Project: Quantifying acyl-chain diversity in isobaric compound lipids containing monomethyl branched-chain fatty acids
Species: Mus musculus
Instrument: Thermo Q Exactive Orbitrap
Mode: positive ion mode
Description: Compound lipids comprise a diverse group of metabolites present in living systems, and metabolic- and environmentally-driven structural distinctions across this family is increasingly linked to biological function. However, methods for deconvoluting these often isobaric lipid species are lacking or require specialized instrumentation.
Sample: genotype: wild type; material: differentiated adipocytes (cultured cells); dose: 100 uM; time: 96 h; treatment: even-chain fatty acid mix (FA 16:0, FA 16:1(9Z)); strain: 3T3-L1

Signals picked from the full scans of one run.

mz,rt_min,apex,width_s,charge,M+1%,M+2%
766.6901,22.95,2.2e6,15,1,50,-
780.7057,22.95,1.9e6,13,1,60,-
794.7212,22.95,1.4e6,13,1,60,15
731.5578,22.95,1.0e6,10,1,41,15
437.3616,22.95,7.4e5,10,1,32,-
812.6749,22.95,5.6e5,7,1,45,-
439.3777,22.95,5.0e5,7,1,37,-
774.6595,22.95,4.9e5,26,1,53,-
878.7806,22.95,4.7e5,18,1,56,-
817.6866,22.95,3.9e5,12,-,-,-
773.5416,22.95,2.3e5,7,1,47,-
879.7435,22.95,2.2e5,10,-,-,-
1105.8614,22.95,1.8e5,6,1,72,-
812.7323,22.97,4.0e5,13,1,63,19
835.7413,22.97,1.7e5,12,-,-,-
852.7632,22.98,8.6e5,15,1,55,29
857.7188,22.98,7.8e5,15,1,55,17
563.5026,22.98,4.6e5,16,1,49,-
491.4085,22.98,3.0e5,12,-,-,-
883.6979,22.98,1.8e5,11,1,68,-
876.7640,23.00,5.0e5,9,1,58,-
826.7470,23.00,4.6e5,10,1,42,-
855.7048,23.00,4.0e5,28,1,56,-
878.7407,23.00,3.9e5,11,-,-,-
831.7017,23.00,3.9e5,10,1,65,29
881.7199,23.00,3.6e5,7,1,40,-
1378.3825,23.00,2.5e5,5,1,108,98
790.6902,23.01,2.2e6,13,1,55,-
818.7226,23.01,1.1e6,12,1,54,-
832.7382,23.01,1.0e6,11,1,59,-
1350.3712,23.01,8.9e5,5,1,121,-
783.5901,23.01,7.1e5,12,1,45,21
805.7097,23.01,5.6e5,12,-,-,-
847.7580,23.01,4.7e5,11,-,-,-
854.7064,23.01,3.2e5,6,-,-,-
537.4872,23.01,3.2e5,12,1,39,-
1377.3825,23.01,1.7e5,5,-,-,-
806.6849,23.04,2.1e5,16,-,-,-
672.6260,23.05,1.1e6,7,1,50,11
463.3777,23.05,2.2e5,7,-,-,-
793.6308,23.07,7.1e5,11,1,54,-
737.7476,23.07,2.6e5,5,1,51,-
580.6018,23.07,2.0e5,7,1,40,-
740.6745,23.08,1.4e6,7,1,40,15
751.7643,23.08,1.9e5,6,-,-,-
754.6902,23.10,1.4e6,7,1,48,13
713.6423,23.10,1.2e6,14,1,30,-
411.3459,23.10,1.2e6,6,1,25,-
768.7053,23.10,9.8e5,6,1,50,14
705.5419,23.10,4.7e5,5,1,66,-
732.6152,23.10,4.0e5,7,1,44,-
800.6754,23.10,3.2e5,12,1,54,-
682.5971,23.11,6.2e5,3,1,49,-
654.5660,23.11,5.0e5,3,-,-,-
391.3101,23.11,3.4e5,233,-,-,-
656.5814,23.11,2.9e5,3,-,-,-
838.6909,23.13,4.7e5,9,1,54,-
744.6538,23.13,3.0e5,9,1,55,-
786.6990,23.14,2.2e6,7,1,48,11
721.5765,23.14,1.2e6,7,1,51,14
758.6680,23.14,2.1e5,7,1,50,-
864.7063,23.16,9.2e5,8,1,66,25
771.5888,23.16,5.8e5,10,1,62,16
772.6834,23.16,4.9e5,7,1,66,-
880.7213,23.16,2.3e5,7,-,-,-
869.6632,23.16,2.0e5,7,1,55,-
479.4084,23.17,3.0e5,8,1,35,-
804.7066,23.20,2.4e6,9,1,51,-
818.7218,23.20,1.0e6,10,1,57,-
846.7540,23.20,9.5e5,9,1,63,-
860.7690,23.20,6.9e5,10,1,68,15
797.6054,23.20,6.6e5,10,1,63,22
854.7068,23.20,3.5e5,7,-,-,-
505.4241,23.20,3.1e5,8,-,-,-
813.5727,23.20,2.1e5,8,1,65,35
654.6012,23.20,1.9e5,10,1,44,-
587.5025,23.21,9.1e5,8,1,42,-
1424.3901,23.21,5.8e5,6,1,126,-
833.7418,23.21,5.7e5,10,-,-,-
453.3932,23.21,2.6e5,7,1,31,-
628.5865,23.21,2.5e5,7,1,49,-
523.5068,23.21,2.3e5,6,1,37,-
1452.4016,23.21,1.8e5,5,1,109,80
674.6074,23.21,1.8e5,8,1,52,-
892.7954,23.23,6.4e5,10,1,66,-
745.5733,23.23,5.3e5,10,1,50,-
897.7503,23.23,3.7e5,17,1,62,-
826.6911,23.23,3.6e5,9,1,45,-
451.3772,23.23,3.0e5,7,1,32,-
391.3045,23.23,2.2e5,29,-,-,-
849.7535,23.24,2.8e5,16,-,-,-
866.7790,23.26,1.6e6,14,1,57,27
871.7342,23.26,1.4e6,11,1,50,16
894.8091,23.26,4.3e5,14,-,-,-
821.6607,23.26,2.7e5,13,-,-,-
445.1192,23.26,1.8e5,123,1,45,-
864.7636,23.27,1.3e6,20,1,62,-
682.5970,23.27,1.1e6,4,1,51,-
551.5028,23.27,1.1e6,12,1,42,9
840.7633,23.27,1.1e6,12,1,57,18
577.5184,23.27,9.6e5,20,1,42,9
890.7796,23.27,8.3e5,9,1,66,-
696.6124,23.27,5.7e5,5,-,-,-
656.5816,23.27,5.1e5,6,-,-,-
858.7555,23.27,2.4e5,15,-,-,-
887.7090,23.27,2.1e5,7,1,57,-
936.8574,23.27,1.8e5,16,1,55,-
845.7180,23.29,1.2e6,7,1,48,14
895.7370,23.29,5.5e5,10,-,-,-
652.6605,23.29,2.4e5,8,1,41,-
823.7389,23.29,2.4e5,12,-,-,-
703.5837,23.30,7.3e5,10,1,48,13
425.3618,23.30,2.0e5,10,-,-,-
890.7238,23.30,2.0e5,8,1,68,-
882.8086,23.30,1.9e5,14,1,45,-
869.7230,23.32,1.1e6,23,1,43,-
873.6779,23.33,4.3e5,7,-,-,-
236.0832,23.34,3.8e5,111,-,-,-
840.7061,23.36,1.8e6,7,1,58,-
807.6464,23.36,6.7e5,9,1,56,18
844.7402,23.36,2.4e5,17,-,-,-
819.6470,23.37,6.3e5,8,1,53,-
845.6615,23.37,4.9e5,7,1,62,-
391.2570,23.37,3.2e5,48,-,-,-
826.6673,23.40,2.4e5,3,-,-,-
833.5839,23.40,2.2e5,4,1,84,-
817.6094,23.42,2.4e6,5,1,53,15
840.6804,23.42,8.7e5,3,-,-,-
839.6653,23.42,6.1e5,5,-,-,-
854.7015,23.42,5.4e5,5,1,68,21
883.7350,23.42,3.7e5,8,1,41,-
882.7274,23.42,3.6e5,6,-,-,-
713.5478,23.42,3.4e5,7,1,51,-
896.7438,23.42,3.2e5,8,-,-,-
467.3146,23.42,3.1e5,6,-,-,-
535.3775,23.42,2.6e5,5,-,-,-
399.2516,23.42,2.4e5,6,-,-,-
880.7594,23.42,2.2e5,10,-,-,-
645.4857,23.42,2.2e5,7,1,59,-
441.2991,23.42,2.1e5,5,-,-,-
881.7598,23.42,2.1e5,7,-,-,-
523.3775,23.42,1.9e5,6,-,-,-
509.3613,23.42,1.9e5,4,-,-,-
899.6951,23.42,1.8e5,6,-,-,-
1527.4205,23.42,1.7e5,4,-,-,-
878.7227,23.43,8.0e5,6,1,58,-
1498.4079,23.43,4.3e5,5,1,129,-
603.4392,23.43,2.3e5,7,-,-,-
785.6054,23.45,1.7e6,12,1,51,17
854.6091,23.45,4.1e5,10,1,65,-
827.5894,23.45,3.2e5,12,-,-,-
493.4242,23.46,2.5e6,8,1,33,-
1542.2884,23.46,1.5e6,7,1,99,53
852.7075,23.46,6.3e5,8,1,63,-
894.7364,23.46,5.0e5,7,-,-,-
852.7631,23.46,3.8e5,15,1,55,-
747.6500,23.46,2.2e5,9,-,-,-
1568.3037,23.47,1.4e6,8,1,99,53
880.6228,23.47,2.5e5,16,1,78,-
853.6062,23.49,6.1e5,9,-,-,-
722.5039,23.49,3.1e5,40,-,-,-
668.6182,23.49,2.5e5,13,1,65,-
521.4563,23.50,1.2e6,9,1,45,-
1516.2719,23.50,8.8e5,9,1,110,72
764.6029,23.50,6.9e5,9,-,-,-
773.6634,23.50,4.5e5,7,1,66,-
863.6341,23.50,3.7e5,10,1,70,-
871.6775,23.52,1.4e6,6,1,46,33
465.3930,23.52,1.2e6,8,1,27,-
467.4087,23.52,1.1e6,6,1,22,-
261.1479,23.52,5.1e5,287,-,-,-
1490.2564,23.52,4.1e5,6,1,96,52
1571.3112,23.52,3.6e5,7,-,-,-
1464.2395,23.52,2.1e5,6,-,-,-
906.7741,23.52,1.8e5,20,-,-,-
794.7189,23.53,2.5e6,12,1,68,-
822.7519,23.53,1.9e6,11,1,54,20
878.7792,23.53,4.6e5,17,-,-,-
828.5912,23.53,1.9e5,15,-,-,-
840.7064,23.55,1.9e6,9,1,58,-
828.7054,23.55,1.3e6,17,-,-,-
781.7098,23.55,1.1e6,10,-,-,-
759.5886,23.55,9.5e5,8,1,44,17
768.6986,23.55,8.8e5,14,-,-,-
537.5228,23.55,5.8e5,7,1,39,-
369.3353,23.55,5.7e5,6,-,-,-
845.6605,23.55,4.4e5,8,-,-,-
534.4510,23.55,3.2e5,51,-,-,-
833.6610,23.55,2.3e5,14,-,-,-
603.5331,23.55,1.7e5,16,-,-,-
625.5759,23.55,1.7e5,4,-,-,-
642.6017,23.56,4.9e5,6,-,-,-
801.5744,23.56,2.1e5,8,-,-,-
321.2053,23.56,1.9e5,115,-,-,-
751.5605,23.56,1.7e5,30,-,-,-
899.7666,23.58,2.2e5,7,-,-,-
576.5055,23.59,1.7e5,8,-,-,-
458.3466,23.59,1.7e5,13,-,-,-
491.4087,23.60,3.1e5,12,-,-,-
391.2623,23.60,2.4e5,9,-,-,-
